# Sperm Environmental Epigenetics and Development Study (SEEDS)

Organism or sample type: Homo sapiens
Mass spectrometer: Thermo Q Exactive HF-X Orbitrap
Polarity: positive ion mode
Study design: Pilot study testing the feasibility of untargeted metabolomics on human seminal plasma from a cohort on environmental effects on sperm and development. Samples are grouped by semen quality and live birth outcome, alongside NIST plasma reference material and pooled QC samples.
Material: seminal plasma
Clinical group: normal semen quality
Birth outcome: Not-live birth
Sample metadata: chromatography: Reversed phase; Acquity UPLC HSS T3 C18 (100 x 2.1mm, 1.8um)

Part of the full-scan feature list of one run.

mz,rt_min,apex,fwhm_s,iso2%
90.0915,0.06,5.5e6,8,-
87.0805,0.06,4.3e6,8,-
83.0216,0.06,3.3e6,8,-
84.0445,0.06,3.1e6,8,-
164.9846,0.06,2.7e6,27,-
191.9721,0.06,2.5e6,27,-
227.9384,0.06,2.3e6,24,-
187.0082,0.06,1.7e6,27,-
139.9768,0.06,1.0e6,27,-
88.0394,0.06,6.6e5,28,-
105.1105,0.06,6.3e5,27,-
106.0265,0.06,6.0e5,26,-
84.0809,0.08,1.9e6,24,-
85.0285,0.08,1.8e6,30,-
97.0398,0.08,7.6e5,27,-
102.9704,0.11,2.2e7,22,-
149.9612,0.11,1.6e7,27,-
172.9926,0.11,3.9e6,20,-
164.9482,0.11,3.3e6,27,-
101.0962,0.11,2.8e6,28,-
90.0551,0.11,1.2e6,27,-
86.0601,0.11,7.9e5,29,-
87.0441,0.11,7.5e5,27,-
88.0758,0.11,6.8e5,27,-
153.9560,0.14,3.1e6,27,-
81.0700,0.14,1.7e6,31,-
97.0077,0.14,1.4e6,27,-
103.0391,0.14,1.2e6,27,-
158.9769,0.14,1.0e6,27,-
120.9811,0.16,1.2e7,9,-
100.1122,0.18,7.2e5,26,-
118.1227,0.21,1.7e7,12,-
89.0598,0.21,9.4e5,27,-
118.9428,0.24,1.2e7,20,-
130.9632,0.24,7.3e5,27,-
99.0805,0.26,5.4e6,20,-
118.0864,0.26,5.1e6,20,-
159.0133,0.26,4.7e6,20,-
132.1021,0.26,3.4e6,20,-
90.9767,0.26,1.4e6,26,-
178.9639,0.26,1.4e6,27,-
104.0707,0.26,9.5e5,27,-
132.9584,0.29,1.1e7,6,-
134.1177,0.29,5.2e6,12,-
153.1275,0.34,3.6e6,20,-
127.0503,0.34,6.1e5,11,-
91.0391,0.36,9.3e6,21,-
134.1176,0.36,6.0e6,8,-
87.0805,0.36,4.2e6,22,-
83.0216,0.36,3.4e6,17,-
99.0418,0.36,1.1e6,26,-
141.0140,0.36,6.7e5,27,-
102.9702,0.43,1.7e7,5,-
264.1678,0.43,7.1e6,5,-
297.0824,0.43,5.8e6,29,-
86.0965,0.43,2.3e6,31,-
183.6403,0.43,1.9e6,6,-
249.1626,0.43,1.8e6,5,-
225.0429,0.43,1.7e6,32,-
126.6073,0.43,1.7e6,6,-
147.6125,0.43,1.4e6,5,-
221.1497,0.43,7.1e5,5,-
165.1311,0.45,1.1e7,6,-
168.1364,0.45,7.0e6,7,-
159.1311,0.45,6.2e6,7,-
145.6075,0.45,5.5e6,7,-
156.1258,0.45,4.5e6,6,-
165.6231,0.45,4.2e6,6,-
172.1809,0.45,4.2e6,7,-
176.0918,0.45,4.0e6,6,-
213.2074,0.45,2.6e6,7,-
335.2652,0.45,2.4e6,8,-
156.6179,0.45,2.2e6,6,-
154.6127,0.45,2.1e6,6,-
255.1626,0.45,2.0e6,5,-
135.1205,0.45,1.9e6,7,-
158.1653,0.45,1.8e6,6,-
227.2230,0.45,1.8e6,8,-
174.6349,0.45,1.6e6,6,-
97.0285,0.45,1.5e6,7,-
158.0813,0.45,1.4e6,7,-
126.0551,0.45,1.4e6,21,-
247.1890,0.45,1.3e6,5,-
146.0813,0.45,1.1e6,8,-
79.5863,0.47,1.9e7,7,-
72.0808,0.47,1.3e7,8,-
204.2204,0.47,1.2e7,6,-
141.1387,0.47,1.1e7,6,-
71.5747,0.47,9.6e6,6,-
186.1966,0.47,9.4e6,6,-
287.1753,0.47,9.4e6,4,-
70.0652,0.47,5.7e6,7,-
98.0965,0.47,5.1e6,7,-
103.1154,0.47,3.5e6,5,-
110.0966,0.47,2.8e6,7,-
259.2492,0.47,2.8e6,8,-
80.0879,0.47,2.6e6,4,-
130.1358,0.47,2.2e6,7,-
129.1360,0.47,1.6e6,8,-
82.0652,0.47,1.5e6,7,-
